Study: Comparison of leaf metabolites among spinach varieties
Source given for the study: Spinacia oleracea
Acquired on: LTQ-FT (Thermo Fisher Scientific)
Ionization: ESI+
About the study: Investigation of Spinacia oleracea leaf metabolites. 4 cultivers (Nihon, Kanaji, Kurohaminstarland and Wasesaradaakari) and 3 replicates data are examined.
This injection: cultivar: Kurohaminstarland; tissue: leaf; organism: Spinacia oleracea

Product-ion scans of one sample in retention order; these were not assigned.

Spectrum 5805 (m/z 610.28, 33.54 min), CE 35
mass/charge	height
174.16	0.04
195.11	0.17
196.22	0.05
236.16	0.08
365.24	0.09
366.30	0.14
368.14	0.11
369.20	0.08
397.26	0.65
398.31	1.00
436.18	0.09
437.26	0.10
448.19	0.74
449.25	0.94
577.28	0.08
578.23	0.33
592.21	0.04
593.24	0.05

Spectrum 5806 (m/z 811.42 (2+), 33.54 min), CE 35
mass/charge	height
666.48	0.16
680.35	0.71
681.51	0.04
722.91	0.18
728.00	0.07
736.74	1.00
737.45	0.28
788.55	0.22
793.60	0.08
801.99	0.04
1065.53	0.04
1066.47	0.08
1164.63	0.11
1165.56	0.19
1166.49	0.06
1221.62	0.04
1222.53	0.08
1223.45	0.04

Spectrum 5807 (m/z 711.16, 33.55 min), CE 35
mass/charge	height
260.13	0.06
344.15	0.12
353.05	0.08
359.07	1.00

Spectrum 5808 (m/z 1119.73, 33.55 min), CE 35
mass/charge	height
828.12	1.00

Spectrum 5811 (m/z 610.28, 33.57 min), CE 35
mass/charge	height
195.11	0.14
196.22	0.08
224.11	0.05
236.24	0.05
365.22	0.08
366.32	0.10
368.02	0.07
369.17	0.09
397.21	0.40
398.17	0.94
435.56	0.04
436.21	0.06
437.10	0.11
448.14	0.45
449.25	1.00
578.33	0.33
592.33	0.04
593.18	0.04

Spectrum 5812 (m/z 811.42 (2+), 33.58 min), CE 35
mass/charge	height
666.14	0.17
666.82	0.04
680.20	0.56
680.92	0.13
722.97	0.16
727.74	0.04
736.70	1.00
737.45	0.28
788.22	0.17
788.96	0.10
793.51	0.11
995.33	0.04
1065.43	0.06
1066.42	0.09
1164.48	0.10
1165.48	0.18
1166.55	0.04
1222.50	0.08

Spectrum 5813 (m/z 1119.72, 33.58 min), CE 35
mass/charge	height
614.56	1.00
877.29	0.43
904.03	0.34
957.29	0.34

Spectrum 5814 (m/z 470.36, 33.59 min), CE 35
mass/charge	height
284.10	0.22
296.08	0.25
302.38	0.18
308.47	0.15
309.42	0.22
337.23	0.14
342.18	0.17
349.14	0.12
350.59	0.16
390.28	0.18
415.49	0.41
424.13	0.31
429.29	0.76
434.35	1.00
443.52	0.29
446.77	0.20
452.11	0.15
461.87	0.23

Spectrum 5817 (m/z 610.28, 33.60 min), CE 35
mass/charge	height
195.09	0.19
196.22	0.06
236.20	0.06
365.24	0.06
366.16	0.17
368.18	0.05
369.12	0.10
397.21	0.57
398.26	1.00
435.19	0.03
436.11	0.07
437.24	0.12
448.15	0.53
449.19	0.89
577.23	0.05
578.29	0.32
592.36	0.05
593.35	0.03

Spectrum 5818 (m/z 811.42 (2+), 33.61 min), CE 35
mass/charge	height
666.17	0.20
666.90	0.05
680.20	0.66
680.98	0.17
722.91	0.24
728.21	0.06
736.76	1.00
737.49	0.34
788.64	0.27
793.17	0.07
793.79	0.06
1065.44	0.06
1066.49	0.06
1164.48	0.09
1165.46	0.16
1166.58	0.07
1222.59	0.11
1223.55	0.05

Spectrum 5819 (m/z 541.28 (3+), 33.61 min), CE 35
mass/charge	height
491.33	0.12
497.59	0.03
509.66	0.08
525.60	0.06
626.23	0.02
680.00	0.05
736.48	1.00
737.37	0.02

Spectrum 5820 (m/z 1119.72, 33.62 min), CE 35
mass/charge	height
741.18	0.27
841.39	1.00
1026.21	0.66

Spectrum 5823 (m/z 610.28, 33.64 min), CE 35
mass/charge	height
195.18	0.18
196.25	0.06
236.14	0.09
237.17	0.04
365.24	0.09
366.24	0.13
368.15	0.07
369.25	0.08
397.20	0.54
398.21	0.99
436.19	0.11
437.25	0.12
448.16	0.59
449.18	1.00
577.22	0.06
578.20	0.34
592.21	0.04
593.21	0.04

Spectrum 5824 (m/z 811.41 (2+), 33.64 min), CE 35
mass/charge	height
666.37	0.20
680.35	0.67
722.73	0.13
723.55	0.05
728.53	0.04
736.77	1.00
737.46	0.31
788.48	0.25
793.26	0.08
794.04	0.08
995.46	0.04
1065.44	0.04
1066.38	0.08
1164.50	0.08
1165.51	0.19
1166.41	0.06
1221.57	0.04
1222.52	0.10

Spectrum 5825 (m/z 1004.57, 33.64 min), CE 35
mass/charge	height
516.26	0.20
576.44	0.17
622.16	0.49
820.48	0.27
837.61	0.11
842.21	1.00
853.41	0.23
865.54	0.32
918.98	0.38
958.11	0.75

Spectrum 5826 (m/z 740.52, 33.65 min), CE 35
mass/charge	height
599.38	1.00

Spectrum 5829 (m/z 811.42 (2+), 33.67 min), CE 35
mass/charge	height
665.97	0.03
666.58	0.08
680.36	0.47
722.72	0.11
723.36	0.04
728.13	0.07
736.88	1.00
738.02	0.03
788.53	0.16
793.60	0.08
995.50	0.03
1065.39	0.03
1066.43	0.05
1164.57	0.06
1165.46	0.15
1166.49	0.04
1222.51	0.05
1223.49	0.03

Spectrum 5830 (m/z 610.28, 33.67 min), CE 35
mass/charge	height
195.10	0.16
196.11	0.07
236.13	0.06
237.14	0.04
365.15	0.08
366.26	0.12
368.27	0.09
369.20	0.09
397.25	0.59
398.27	0.94
435.25	0.05
436.19	0.08
437.19	0.11
448.23	0.58
449.20	1.00
577.30	0.05
578.25	0.37
592.26	0.03

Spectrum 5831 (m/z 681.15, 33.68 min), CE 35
mass/charge	height
260.08	0.03
313.23	0.02
314.07	0.16
329.09	1.00
353.05	0.03

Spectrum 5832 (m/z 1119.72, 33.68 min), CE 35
mass/charge	height
633.29	0.57
686.62	0.51
743.38	0.51
821.49	1.00
907.77	0.80
938.47	0.37
957.43	0.50
1083.50	0.56

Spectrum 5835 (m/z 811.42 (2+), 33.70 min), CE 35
mass/charge	height
666.34	0.17
679.89	0.09
680.54	0.57
723.02	0.17
727.73	0.05
728.38	0.04
736.69	1.00
737.43	0.42
788.55	0.23
793.47	0.13
995.40	0.04
1065.42	0.04
1066.42	0.07
1164.54	0.13
1165.46	0.17
1166.53	0.07
1221.69	0.04
1222.59	0.10

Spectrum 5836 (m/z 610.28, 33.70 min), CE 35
mass/charge	height
195.12	0.11
196.05	0.04
236.16	0.06
237.33	0.05
365.17	0.06
366.16	0.12
368.34	0.07
369.29	0.09
381.23	0.03
397.22	0.42
398.25	0.92
436.10	0.09
437.21	0.14
448.23	0.53
449.28	1.00
577.17	0.03
578.30	0.43
592.51	0.04

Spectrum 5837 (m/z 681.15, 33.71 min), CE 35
mass/charge	height
259.99	0.04
314.17	0.17
329.05	1.00
353.02	0.04

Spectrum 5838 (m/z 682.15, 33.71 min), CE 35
mass/charge	height
260.17	0.04
261.23	0.03
314.05	0.19
315.09	0.17
329.14	1.00
330.14	0.95
353.10	0.04
354.11	0.03

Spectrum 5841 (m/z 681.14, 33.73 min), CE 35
mass/charge	height
260.12	0.03
314.16	0.16
329.07	1.00
353.03	0.04

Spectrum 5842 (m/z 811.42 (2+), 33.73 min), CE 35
mass/charge	height
666.17	0.12
666.94	0.05
679.83	0.08
680.46	0.39
722.72	0.09
728.48	0.03
736.91	1.00
737.82	0.04
788.46	0.16
793.30	0.05
794.08	0.06
1065.46	0.03
1066.43	0.05
1164.55	0.07
1165.48	0.14
1166.51	0.04
1221.90	0.03
1222.66	0.06

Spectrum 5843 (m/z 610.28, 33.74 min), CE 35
mass/charge	height
174.09	0.04
195.09	0.19
196.13	0.05
236.19	0.10
237.25	0.04
365.22	0.10
366.34	0.12
368.19	0.09
369.15	0.08
397.23	0.90
398.21	0.87
436.15	0.16
437.12	0.12
448.16	1.00
449.16	0.86
577.24	0.12
578.21	0.32
593.18	0.04

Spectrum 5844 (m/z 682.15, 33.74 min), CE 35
mass/charge	height
260.04	0.03
261.15	0.03
313.30	0.02
314.07	0.16
315.16	0.15
329.09	1.00
330.16	0.99
353.01	0.04
354.04	0.04

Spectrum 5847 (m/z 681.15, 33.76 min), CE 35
mass/charge	height
260.14	0.03
314.04	0.16
329.10	1.00
353.11	0.05

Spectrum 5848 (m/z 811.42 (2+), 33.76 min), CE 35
mass/charge	height
666.15	0.11
667.00	0.04
680.37	0.73
681.30	0.06
722.88	0.21
728.24	0.05
736.73	1.00
737.41	0.39
788.41	0.14
789.11	0.09
794.08	0.05
995.50	0.05
1065.38	0.04
1066.37	0.06
1164.64	0.11
1165.52	0.20
1166.50	0.06
1222.55	0.09

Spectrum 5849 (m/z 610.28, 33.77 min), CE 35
mass/charge	height
195.22	0.13
196.17	0.06
224.16	0.03
236.11	0.06
237.14	0.05
365.14	0.08
366.21	0.11
368.23	0.05
369.18	0.09
397.25	0.44
398.22	0.98
435.24	0.05
436.24	0.06
437.25	0.14
448.21	0.54
449.17	1.00
578.22	0.40
593.26	0.04

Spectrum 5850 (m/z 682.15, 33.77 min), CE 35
mass/charge	height
260.09	0.04
261.13	0.03
313.04	0.02
314.05	0.16
315.08	0.17
329.15	1.00
330.19	0.95
353.05	0.04
354.07	0.03

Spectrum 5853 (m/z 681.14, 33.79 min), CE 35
mass/charge	height
260.12	0.03
314.11	0.16
329.08	1.00
353.07	0.04

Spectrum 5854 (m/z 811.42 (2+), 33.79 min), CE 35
mass/charge	height
308.29	0.06
666.36	0.24
680.22	0.60
680.96	0.13
722.80	0.17
723.52	0.08
736.77	1.00
737.48	0.39
788.40	0.18
789.17	0.05
793.58	0.14
995.41	0.04
1065.45	0.05
1066.44	0.06
1164.65	0.10
1165.51	0.17
1166.44	0.10
1222.57	0.09

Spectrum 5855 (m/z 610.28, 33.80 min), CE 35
mass/charge	height
195.14	0.15
196.26	0.06
236.35	0.05
237.28	0.03
365.27	0.06
366.25	0.11
368.24	0.06
369.12	0.08
397.21	0.60
398.22	0.92
434.14	0.03
436.18	0.06
437.21	0.10
448.21	0.58
449.22	1.00
577.34	0.09
578.32	0.33
593.32	0.04

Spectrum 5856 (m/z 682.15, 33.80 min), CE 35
mass/charge	height
260.07	0.04
261.23	0.03
314.13	0.20
315.12	0.16
329.06	0.99
330.09	1.00
353.13	0.04
354.03	0.03

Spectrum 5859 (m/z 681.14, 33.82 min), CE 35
mass/charge	height
260.06	0.04
314.07	0.15
329.08	1.00
353.06	0.05

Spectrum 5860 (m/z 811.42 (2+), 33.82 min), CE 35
mass/charge	height
666.20	0.14
666.87	0.06
680.22	0.51
680.98	0.25
722.74	0.10
723.52	0.04
728.08	0.06
736.74	1.00
737.56	0.30
788.30	0.23
788.94	0.07
793.62	0.11
995.43	0.04
1066.47	0.08
1164.66	0.08
1165.58	0.19
1166.61	0.07
1222.51	0.10

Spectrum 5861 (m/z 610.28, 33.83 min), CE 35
mass/charge	height
195.12	0.18
196.23	0.06
236.15	0.09
365.26	0.09
366.23	0.12
368.16	0.07
369.29	0.09
397.23	0.64
398.20	0.91
435.59	0.05
436.25	0.07
437.21	0.11
448.15	0.64
449.16	1.00
577.36	0.07
578.27	0.35
592.28	0.05
593.20	0.05

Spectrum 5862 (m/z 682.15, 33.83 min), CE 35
mass/charge	height
260.11	0.04
261.20	0.03
313.08	0.02
314.06	0.16
315.08	0.14
329.13	1.00
330.13	0.95
353.06	0.06
353.98	0.03

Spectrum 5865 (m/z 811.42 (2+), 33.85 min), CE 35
mass/charge	height
666.20	0.21
667.03	0.05
680.19	0.54
680.89	0.18
722.76	0.16
723.41	0.05
727.98	0.05
736.72	1.00
737.42	0.44
788.46	0.26
793.96	0.11
995.41	0.05
1065.35	0.05
1066.44	0.07
1164.45	0.12
1165.53	0.20
1166.53	0.06
1222.53	0.09

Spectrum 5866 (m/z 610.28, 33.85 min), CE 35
mass/charge	height
195.11	0.14
196.20	0.06
236.08	0.08
237.13	0.04
365.23	0.08
366.27	0.12
368.19	0.09
369.22	0.09
397.23	0.59
398.23	0.98
435.20	0.05
436.19	0.09
437.19	0.08
448.25	0.55
449.22	1.00
577.43	0.04
578.34	0.31
592.22	0.06

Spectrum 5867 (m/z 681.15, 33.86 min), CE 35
mass/charge	height
260.13	0.03
314.08	0.18
329.09	1.00
353.06	0.03

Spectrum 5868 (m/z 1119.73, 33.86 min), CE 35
mass/charge	height
618.73	0.23
937.45	0.33
938.47	0.37
1008.67	0.10
1045.54	1.00
1049.08	0.13
1061.15	0.25
1083.18	0.57
1101.50	0.57

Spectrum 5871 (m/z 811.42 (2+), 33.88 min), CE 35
mass/charge	height
666.19	0.19
666.88	0.04
680.24	0.56
680.97	0.17
722.98	0.22
728.45	0.06
736.75	1.00
737.47	0.36
788.42	0.15
789.17	0.06
793.20	0.04
793.84	0.08
995.46	0.05
1066.50	0.07
1164.58	0.09
1165.55	0.16
1166.63	0.05
1222.55	0.09

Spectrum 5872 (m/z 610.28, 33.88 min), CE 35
mass/charge	height
174.16	0.04
195.14	0.16
196.21	0.05
236.16	0.08
237.20	0.04
365.10	0.12
366.16	0.13
368.25	0.10
369.26	0.09
397.23	0.78
398.24	0.96
434.19	0.04
436.16	0.12
437.15	0.12
448.18	0.84
449.20	1.00
577.25	0.08
578.34	0.38

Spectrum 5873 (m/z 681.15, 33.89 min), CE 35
mass/charge	height
260.12	0.03
314.11	0.17
329.10	1.00
353.06	0.05

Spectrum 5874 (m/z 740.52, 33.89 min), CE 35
mass/charge	height
599.43	1.00

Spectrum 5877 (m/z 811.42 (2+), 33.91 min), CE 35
mass/charge	height
666.17	0.13
666.95	0.06
680.24	0.45
680.99	0.13
722.90	0.13
727.72	0.03
728.51	0.04
736.85	1.00
788.55	0.15
793.63	0.10
995.48	0.03
1065.44	0.05
1066.46	0.07
1164.48	0.08
1165.51	0.17
1166.56	0.06
1221.56	0.05
1222.59	0.06

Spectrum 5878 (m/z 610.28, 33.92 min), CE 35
mass/charge	height
195.13	0.15
196.19	0.06
236.18	0.10
237.25	0.03
365.21	0.06
366.23	0.15
368.07	0.07
369.23	0.11
397.20	0.54
398.21	0.96
435.22	0.03
436.18	0.07
437.09	0.14
448.21	0.52
449.20	1.00
561.27	0.03
578.33	0.30
592.33	0.05

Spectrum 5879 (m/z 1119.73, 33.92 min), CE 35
mass/charge	height
424.18	0.26
955.35	1.00
977.41	0.27
988.25	0.24
1009.49	0.15
1034.56	0.35
1101.38	0.62

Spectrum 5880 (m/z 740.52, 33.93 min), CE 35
mass/charge	height
598.92	0.07
599.52	1.00

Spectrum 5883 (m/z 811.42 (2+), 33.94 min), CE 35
mass/charge	height
666.34	0.12
680.19	0.38
680.88	0.12
722.72	0.09
723.44	0.04
728.10	0.07
736.86	1.00
737.99	0.05
788.36	0.13
789.10	0.04
793.46	0.09
1065.44	0.04
1066.51	0.05
1164.42	0.07
1165.50	0.16
1166.58	0.05
1221.67	0.04
1222.63	0.05

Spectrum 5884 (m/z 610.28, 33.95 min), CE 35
mass/charge	height
195.14	0.14
196.14	0.06
224.22	0.03
236.20	0.07
365.15	0.07
366.29	0.13
368.27	0.06
369.28	0.10
397.21	0.60
398.23	1.00
435.32	0.04
436.23	0.08
437.29	0.09
448.21	0.60
449.29	0.93
577.18	0.06
578.23	0.31
592.02	0.05

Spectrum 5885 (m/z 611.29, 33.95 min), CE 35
mass/charge	height
195.12	0.16
196.26	0.08
365.21	0.08
366.25	0.12
367.24	0.10
369.24	0.10
370.22	0.07
397.31	0.38
398.28	0.69
399.25	0.93
436.20	0.07
437.19	0.14
438.26	0.09
448.25	0.31
449.22	0.71
450.14	1.00
578.48	0.10
579.28	0.42

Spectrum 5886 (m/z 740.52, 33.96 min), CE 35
mass/charge	height
599.46	1.00

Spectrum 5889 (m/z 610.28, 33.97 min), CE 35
mass/charge	height
195.13	0.19
196.17	0.06
236.17	0.07
237.27	0.05
365.22	0.06
366.27	0.15
368.12	0.09
369.16	0.10
397.20	0.57
398.21	1.00
436.21	0.09
437.19	0.12
448.22	0.59
449.23	0.96
577.47	0.09
578.39	0.31
592.25	0.04
593.11	0.05

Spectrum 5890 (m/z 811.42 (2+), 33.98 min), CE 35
mass/charge	height
666.14	0.15
680.18	0.60
680.89	0.21
722.96	0.18
728.01	0.06
736.43	0.34
737.06	1.00
788.49	0.15
793.30	0.07
793.96	0.08
995.48	0.05
1065.39	0.04
1066.39	0.07
1164.51	0.08
1165.52	0.21
1166.54	0.07
1221.49	0.05
1222.51	0.09

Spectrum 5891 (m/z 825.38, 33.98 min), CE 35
mass/charge	height
335.42	0.08
404.06	0.34
676.54	0.07
695.44	0.19
742.46	0.92
743.44	1.00
765.13	0.07
778.76	0.11
789.24	0.29
793.57	0.61
807.43	0.76
808.39	0.70

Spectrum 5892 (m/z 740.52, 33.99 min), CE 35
mass/charge	height
599.44	1.00

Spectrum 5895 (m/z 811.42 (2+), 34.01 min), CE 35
mass/charge	height
665.75	0.05
666.46	0.13
680.20	0.55
680.95	0.13
722.80	0.14
723.43	0.05
728.14	0.08
736.70	1.00
737.38	0.30
788.22	0.17
788.98	0.06
793.55	0.10
1066.45	0.07
1164.47	0.11
1165.51	0.17
1166.51	0.07
1221.60	0.04
1222.48	0.07

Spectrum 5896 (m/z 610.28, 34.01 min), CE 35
mass/charge	height
195.12	0.13
196.13	0.06
236.12	0.06
237.21	0.03
365.25	0.08
366.21	0.10
368.19	0.09
369.25	0.09
397.21	0.63
398.23	0.95
435.17	0.03
436.16	0.10
437.24	0.11
448.22	0.77
449.31	1.00
577.17	0.10
578.17	0.34
592.46	0.04

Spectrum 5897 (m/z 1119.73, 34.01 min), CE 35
mass/charge	height
868.81	0.41
936.46	0.42
943.37	1.00
1005.83	0.81
1076.46	0.45

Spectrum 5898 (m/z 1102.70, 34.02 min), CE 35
mass/charge	height
339.32	0.09
392.05	0.09
485.28	0.27
486.16	0.19
607.16	0.05
608.25	0.11
647.21	0.28
648.34	0.28
665.20	0.59
666.25	1.00
779.20	0.06
858.83	0.06
891.32	0.05
892.39	0.06
893.37	0.07
971.43	0.06
1044.22	0.21
1084.57	0.66

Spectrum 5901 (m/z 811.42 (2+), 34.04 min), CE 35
mass/charge	height
666.15	0.17
679.77	0.14
680.47	0.61
722.72	0.16
727.72	0.05
736.73	1.00
737.57	0.30
788.31	0.19
789.07	0.08
793.28	0.05
793.94	0.09
995.57	0.04
1065.40	0.05
1066.43	0.08
1164.47	0.10
1165.50	0.16
1166.51	0.06
1222.46	0.08

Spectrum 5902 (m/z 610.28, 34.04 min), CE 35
mass/charge	height
195.12	0.16
196.13	0.06
236.28	0.08
237.31	0.05
365.23	0.07
366.25	0.13
368.18	0.08
369.30	0.08
397.23	0.60
398.20	0.93
436.15	0.11
437.23	0.11
448.19	0.70
449.23	1.00
577.45	0.09
578.28	0.37
592.19	0.04
593.21	0.04

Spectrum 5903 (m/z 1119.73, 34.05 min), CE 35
mass/charge	height
644.03	1.00
1101.53	0.86

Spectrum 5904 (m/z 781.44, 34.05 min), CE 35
mass/charge	height
287.32	0.15
332.98	0.11
425.10	0.16
455.23	0.28
490.96	0.10
501.70	0.11
528.22	0.11
553.94	0.54
595.48	0.13
596.52	0.31
597.35	0.31
598.16	0.14
604.08	0.13
609.23	0.32
697.84	0.26
721.33	0.61
722.47	1.00
763.53	0.26

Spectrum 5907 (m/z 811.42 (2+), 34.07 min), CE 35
mass/charge	height
666.42	0.16
679.77	0.12
680.60	0.71
722.98	0.15
728.51	0.04
736.77	1.00
737.48	0.36
788.48	0.29
793.56	0.12
802.04	0.03
1065.48	0.06
1066.49	0.08
1164.56	0.10
1165.53	0.18
1166.58	0.05
1221.80	0.05
1222.58	0.08
1223.67	0.04

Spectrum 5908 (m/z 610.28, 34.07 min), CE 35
mass/charge	height
195.12	0.16
196.16	0.06
224.20	0.03
236.16	0.07
237.16	0.04
365.15	0.08
366.27	0.12
368.17	0.08
369.27	0.09
397.22	0.61
398.30	1.00
436.20	0.08
437.15	0.12
448.19	0.69
449.20	0.94
577.25	0.09
578.24	0.34
592.19	0.03

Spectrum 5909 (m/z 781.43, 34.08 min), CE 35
mass/charge	height
469.30	0.19
473.66	0.14
487.66	0.12
498.35	0.22
503.26	0.42
565.35	0.10
575.24	0.11
576.07	0.09
596.29	0.37
626.59	0.19
651.36	0.11
666.56	0.10
687.26	0.08
709.88	0.12
721.80	1.00
722.65	0.40
735.02	0.38
763.39	0.70

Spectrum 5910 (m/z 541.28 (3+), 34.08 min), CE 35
mass/charge	height
491.33	0.09
497.83	0.06
509.56	0.08
525.66	0.05
626.28	0.02
680.04	0.05
736.51	1.00
737.37	0.02

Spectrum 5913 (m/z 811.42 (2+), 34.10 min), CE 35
mass/charge	height
666.41	0.15
680.21	0.40
680.97	0.12
722.84	0.10
728.14	0.04
736.91	1.00
738.00	0.04
788.50	0.22
793.50	0.08
794.42	0.03
994.49	0.03
995.54	0.03
1066.52	0.04
1164.55	0.07
1165.54	0.15
1166.55	0.05
1221.60	0.04
1222.53	0.05

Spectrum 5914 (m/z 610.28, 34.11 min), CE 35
mass/charge	height
174.27	0.03
195.22	0.13
196.25	0.05
236.12	0.06
237.21	0.04
365.16	0.06
366.23	0.14
368.16	0.08
369.28	0.09
397.23	0.46
398.24	0.93
414.31	0.03
436.23	0.07
437.23	0.11
448.24	0.46
449.21	1.00
578.19	0.35
592.30	0.03
